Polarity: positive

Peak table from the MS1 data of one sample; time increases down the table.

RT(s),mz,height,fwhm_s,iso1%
978,927.151,1.5e1,5,-
978,259.148,1.1e1,5,-
978,607.250,6.4e1,3,-
978,672.591,5.2e1,18,-
978,659.559,3.1e1,4,-
978,546.471,3.0e1,4,-
978,143.964,2.9e1,6,-
978,613.494,2.8e1,3,-
978,684.585,2.7e1,3,-
978,728.650,2.4e1,11,-
978,511.478,2.0e1,3,-
978,754.659,1.7e1,5,-
978,531.442,1.4e1,6,-
979,605.533,5.2e1,6,-
979,661.589,4.4e1,8,-
979,617.532,3.9e1,10,-
979,611.595,3.1e1,4,-
979,626.591,2.9e1,5,-
979,103.958,1.8e1,3,-
979,660.594,6.0e1,27,-
979,602.532,5.9e1,4,-
979,565.516,4.4e1,4,-
979,617.523,4.3e1,5,-
979,583.558,3.2e1,9,-
979,520.442,3.1e1,5,-
979,671.579,3.0e1,4,-
979,657.556,2.9e1,4,-
979,100.513,2.5e1,4,-
979,573.471,2.4e1,4,-
979,770.669,2.0e1,3,-
979,145.959,1.7e1,4,-
979,124.086,1.1e1,9,-
979,767.676,1.0e1,2,-
980,630.553,6.6e1,23,-
980,560.468,4.8e1,4,-
980,581.543,4.6e1,5,-
980,647.586,4.2e1,5,-
980,701.623,2.7e1,4,-
980,747.670,1.4e1,6,-
980,440.392,8.7e0,4,-
980,616.542,5.0e1,8,-
980,537.476,4.0e1,4,-
980,700.618,3.7e1,8,-
980,712.613,2.0e1,6,-
981,651.598,4.8e1,10,-
981,413.251,3.6e1,5,-
981,600.497,3.5e1,4,-
981,383.257,2.0e1,5,-
981,480.431,1.9e1,3,-
981,481.402,1.2e1,5,-
981,406.307,1.0e1,6,-
981,650.611,6.2e1,4,-
981,593.546,5.4e1,7,-
981,658.571,5.4e1,24,-
981,695.575,1.6e1,3,-
981,149.025,1.5e1,7,-
982,627.498,2.7e1,5,-
982,532.434,2.2e1,7,-
982,490.409,9.1e0,5,-
982,581.534,5.8e1,6,-
982,633.562,5.1e1,10,-
982,619.551,4.7e1,3,-
982,226.950,3.3e1,5,-
982,575.497,3.3e1,8,-
982,724.627,3.1e1,7,-
982,496.449,2.9e1,7,-
982,443.298,1.9e1,9,-
983,611.144,5.9e1,5,-
983,676.629,5.6e1,5,-
983,549.472,3.4e1,5,-
983,486.468,1.3e1,7,-
983,112.522,1.2e1,8,-
983,595.546,4.0e1,6,-
983,586.494,3.8e1,9,-
983,682.620,3.0e1,3,-
983,625.173,1.7e1,10,-
983,141.005,1.5e1,5,-
983,468.423,1.5e1,4,-
984,597.555,3.3e1,9,-
984,561.471,3.2e1,8,-
984,687.606,2.7e1,5,-
984,673.586,2.7e1,4,-
984,746.663,2.2e1,8,-
984,726.627,2.1e1,4,-
984,509.445,1.6e1,8,-
984,612.147,5.2e1,6,-
984,607.552,5.1e1,4,-
984,675.612,4.3e1,12,-
984,512.483,3.6e1,9,-
984,665.609,3.6e1,2,-
984,718.651,3.5e1,5,-
984,643.538,3.3e1,11,-
984,419.296,2.6e1,6,-
984,523.466,2.4e1,10,-
984,140.999,2.0e1,8,-
984,506.440,2.0e1,3,-
984,615.088,1.8e1,4,-
985,602.511,5.8e1,3,61
985,143.960,2.8e1,7,-
985,471.306,2.0e1,5,-
985,186.978,1.5e1,4,-
985,141.983,1.3e1,3,-
985,554.522,6.5e1,20,-
985,664.625,5.4e1,7,-
985,591.526,5.1e1,9,-
985,674.608,5.0e1,5,-
985,614.519,4.3e1,10,-
985,546.469,3.8e1,12,-
985,560.484,3.7e1,8,-
985,102.133,3.0e1,15,-
985,413.251,2.9e1,4,-
985,129.994,2.0e1,3,-
986,630.539,6.3e1,6,-
986,612.137,5.9e1,4,-
986,569.540,3.3e1,5,-
986,498.470,3.1e1,12,-
986,628.530,3.1e1,4,-
986,100.513,2.1e1,5,-
986,545.466,1.5e1,4,-
986,633.392,9.6e0,4,-
986,538.498,6.4e1,4,-
986,610.575,5.5e1,7,-
986,596.570,5.1e1,4,-
986,524.482,4.9e1,5,-
986,510.465,4.6e1,12,-
986,522.476,3.7e1,4,-
986,663.625,3.5e1,3,-
986,575.477,3.2e1,3,-
986,584.454,1.6e1,3,-
987,676.613,5.8e1,3,70
987,540.517,4.6e1,5,-
987,553.515,3.9e1,7,-
987,508.447,3.9e1,6,-
987,645.557,3.8e1,5,-
987,657.552,3.7e1,4,-
987,629.529,3.3e1,3,-
987,695.629,3.3e1,5,-
987,572.461,3.0e1,5,-
987,598.486,2.6e1,5,-
987,624.592,6.5e1,28,-
987,621.562,5.7e1,17,-
987,651.608,3.9e1,5,-
987,146.981,3.9e1,26,-
987,229.137,3.5e1,16,-
987,551.485,3.4e1,4,-
987,482.454,1.4e1,3,-
988,706.637,4.2e1,4,-
988,702.621,4.0e1,10,-
988,563.491,3.7e1,10,-
988,624.156,2.6e1,9,-
988,691.633,2.5e1,4,-
988,750.698,1.8e1,3,-
988,243.881,1.0e1,8,-
988,649.594,4.9e1,4,-
988,535.456,3.3e1,11,-
988,304.967,2.7e1,7,-
988,760.675,2.3e1,3,-
988,338.324,2.3e1,9,-
988,527.503,2.1e1,3,-
988,615.097,2.0e1,4,-
988,105.959,1.0e1,6,-
989,619.548,6.1e1,6,-
989,595.556,4.9e1,4,-
989,661.594,3.9e1,5,-
989,574.488,3.8e1,3,-
989,560.477,3.4e1,7,-
989,714.615,2.7e1,3,-
989,506.426,2.5e1,5,-
989,555.531,2.5e1,4,-
989,482.442,2.0e1,5,-
989,745.554,1.9e1,3,-
989,495.420,1.4e1,6,-
989,315.162,1.1e1,5,-
989,124.091,1.0e1,7,-
989,767.658,9.1e0,5,-
990,602.518,5.8e1,4,-
990,615.522,2.9e1,8,-
990,561.464,2.7e1,4,-
990,731.663,1.8e1,4,-
990,521.446,1.8e1,4,-
990,544.446,1.5e1,5,-
990,391.268,1.1e1,4,-
990,593.535,5.7e1,23,-
990,676.625,5.3e1,4,-
990,617.535,4.7e1,3,-
990,129.990,2.9e1,7,-
990,758.681,2.4e1,6,-
991,643.547,3.4e1,9,-
991,698.603,3.1e1,5,-
991,669.547,2.6e1,5,-
991,338.318,2.5e1,4,-
991,665.500,1.9e1,4,-
991,524.484,4.1e1,4,-
991,549.477,3.3e1,7,-
991,584.579,2.8e1,6,-
991,466.409,1.2e1,4,-
992,599.488,3.3e1,5,-
992,641.536,2.8e1,4,-
992,739.603,1.1e1,4,-
992,579.525,4.6e1,10,-
992,686.602,4.2e1,16,-
992,688.624,3.9e1,4,-
992,551.495,3.7e1,20,-
992,711.599,1.9e1,4,-
992,142.099,9.1e0,4,-
993,534.478,2.9e1,5,-
993,653.661,1.9e1,6,-
993,469.888,1.2e1,4,-
993,674.596,5.7e1,12,-
993,550.492,5.4e1,4,-
993,700.614,4.4e1,6,-
993,565.505,4.3e1,12,-
993,670.573,4.2e1,15,-
993,735.630,2.0e1,5,-
993,525.493,1.8e1,4,-
993,513.488,1.2e1,5,-
994,660.596,5.6e1,14,-
994,534.468,3.9e1,8,-
994,659.570,3.6e1,9,-
994,102.087,2.6e1,3,-
994,712.631,2.5e1,3,-
994,558.461,2.1e1,5,-
994,568.542,6.4e1,17,-
994,638.594,5.8e1,7,-
994,605.536,5.2e1,13,-
994,682.580,4.1e1,8,-
994,645.559,3.9e1,6,-
994,567.515,3.8e1,6,-
994,661.581,3.7e1,10,-
994,528.506,1.7e1,4,-
994,170.100,1.6e1,6,-
995,644.558,4.9e1,7,-
995,671.567,3.5e1,6,-
995,598.592,2.7e1,6,-
995,103.962,2.6e1,7,-
995,756.662,1.8e1,5,-
995,633.557,5.3e1,5,-
995,628.525,4.6e1,4,-
995,722.628,3.3e1,5,-
995,561.481,3.1e1,6,-
995,601.505,3.0e1,3,-
995,484.461,2.3e1,7,-
996,680.614,4.9e1,4,-
996,508.446,4.5e1,6,-
996,441.283,3.8e1,12,-
996,553.514,3.7e1,6,-
996,577.512,3.5e1,5,-
996,589.502,3.4e1,15,-
997,621.394,2.2e1,7,-
997,506.433,1.8e1,2,-
997,100.515,9.8e0,4,-
997,688.609,5.8e1,7,-
997,265.953,5.3e1,9,-
997,621.568,4.6e1,5,-
997,689.592,3.6e1,4,-
997,229.132,3.5e1,6,-
997,102.132,3.1e1,10,-
997,129.992,2.9e1,7,-
997,697.587,2.7e1,4,-
997,712.617,2.4e1,5,-
997,494.429,2.3e1,9,-
997,102.077,1.0e1,5,-
998,158.964,4.2e1,25,-
998,641.516,2.4e1,6,-
998,430.892,1.8e1,11,-
998,443.303,1.8e1,5,-
998,619.551,5.0e1,9,-
998,635.578,4.6e1,11,-
998,678.618,4.5e1,4,-
998,672.576,3.7e1,4,-
998,146.984,3.5e1,9,-
998,661.596,3.4e1,6,-
998,704.634,3.4e1,5,-
998,610.140,2.0e1,3,-
999,581.542,4.7e1,13,-
999,673.585,3.7e1,8,-
999,698.609,2.9e1,7,-
999,518.431,2.4e1,8,-
999,492.413,1.8e1,4,-
999,171.144,1.2e1,3,-
999,560.484,3.2e1,11,-
999,547.460,2.7e1,8,-
999,471.305,2.5e1,4,-
1000,642.539,3.4e1,3,-
1000,685.590,2.6e1,5,-
1000,469.896,1.5e1,5,-
1000,596.569,6.1e1,8,-
1000,563.488,3.4e1,10,-
1001,616.535,5.4e1,6,-
1001,371.299,4.4e1,5,-
1001,643.537,3.6e1,7,-
1001,614.511,3.4e1,10,-
1001,733.669,2.0e1,4,-
1001,629.530,3.6e1,6,-
1001,610.132,1.4e1,9,-
1002,688.617,5.1e1,7,-
1002,663.611,3.8e1,6,-
1002,182.190,3.1e1,29,-
1002,553.503,3.0e1,4,-
1002,679.629,2.7e1,4,-
1002,724.631,2.6e1,8,-
1002,304.963,2.3e1,8,-
1002,514.498,1.7e1,4,-
1002,764.708,1.4e1,5,-
1002,576.510,6.0e1,10,-
1002,674.609,4.8e1,6,-
1002,581.536,4.4e1,5,-
1002,540.505,4.3e1,7,-
1002,728.632,3.0e1,5,-
1002,601.494,3.0e1,7,-
1002,215.120,2.9e1,6,-
1002,555.531,2.7e1,4,-
1002,124.089,1.9e1,6,-
1002,505.418,1.4e1,6,-
1003,623.573,4.3e1,8,-
1003,684.594,4.2e1,8,-
1003,158.967,4.1e1,4,-
1003,613.506,3.2e1,5,-
1003,539.494,2.6e1,3,-
1003,761.652,2.5e1,5,-
1003,582.559,5.6e1,4,-
1003,265.957,5.6e1,9,-
1003,637.587,4.6e1,11,-
1003,645.552,4.4e1,4,-
1003,589.504,3.4e1,4,-
1003,687.594,2.4e1,6,-
1003,719.675,1.5e1,4,-
1004,652.607,4.9e1,5,-
1004,526.498,4.2e1,7,-
1004,579.525,3.7e1,6,-
1004,588.514,3.5e1,4,-
1004,105.958,1.4e1,7,-
1004,632.560,6.5e1,13,-
1004,621.559,5.7e1,6,-
1004,588.500,5.3e1,10,-
1004,665.607,3.5e1,4,-
1004,102.131,2.4e1,5,-
1004,415.248,1.9e1,7,-
1004,250.169,1.1e1,3,-
1005,550.494,6.2e1,16,-
1005,680.608,6.1e1,4,-
1005,273.158,4.2e1,13,-
1005,546.450,3.0e1,6,-
1005,685.595,2.9e1,7,-
1005,729.628,2.1e1,4,-
1005,436.334,2.0e1,7,-
1005,536.477,5.2e1,15,-
1005,649.595,5.1e1,4,-
1005,589.490,4.4e1,4,-
1005,565.505,4.3e1,6,-
1005,615.509,2.9e1,3,-
1005,547.454,2.2e1,6,-
1005,483.435,1.4e1,5,-
1006,576.509,6.1e1,11,-
1006,627.514,4.2e1,5,-
1006,670.562,4.0e1,4,-
1006,601.504,3.4e1,4,-
1006,669.558,3.4e1,3,-
1006,736.617,2.5e1,6,-
1006,401.921,1.7e1,7,-
1006,185.113,1.4e1,7,-
1006,678.639,4.9e1,3,-
1006,553.510,4.3e1,6,-
1006,617.532,4.1e1,21,-
1006,600.494,3.5e1,6,-
1006,573.465,3.3e1,4,-
1006,506.429,2.5e1,6,-
1006,689.645,2.3e1,5,-
1007,674.591,6.3e1,8,-
1007,526.489,3.6e1,9,54
1007,510.464,3.4e1,9,-
1007,561.473,2.8e1,7,-
1007,619.542,5.2e1,5,-
1007,633.566,4.4e1,10,-
1007,522.473,3.1e1,4,-
1007,587.492,2.7e1,4,-
1007,556.544,1.9e1,3,-
1008,554.524,5.7e1,13,-
1008,658.572,5.1e1,7,-
1008,669.586,2.6e1,3,-
1008,595.556,5.6e1,16,-
1008,675.606,4.9e1,8,-
1008,551.487,4.2e1,9,-
1008,677.620,4.0e1,3,-
1008,603.511,3.6e1,3,-
1008,621.400,3.5e1,6,-
1008,549.475,3.2e1,13,-
1008,643.538,2.9e1,4,-
1008,803.486,1.7e1,4,-
1008,554.402,1.4e1,4,-
1008,583.419,1.2e1,5,-
1009,564.515,6.3e1,5,-
1009,595.545,5.9e1,6,-
1009,638.603,5.5e1,6,-
1009,602.521,5.4e1,11,-
1009,541.089,5.4e1,4,40
1009,770.688,1.8e1,4,-
1009,690.623,6.0e1,5,-
1009,605.541,5.5e1,4,-
1009,393.277,4.7e1,10,-
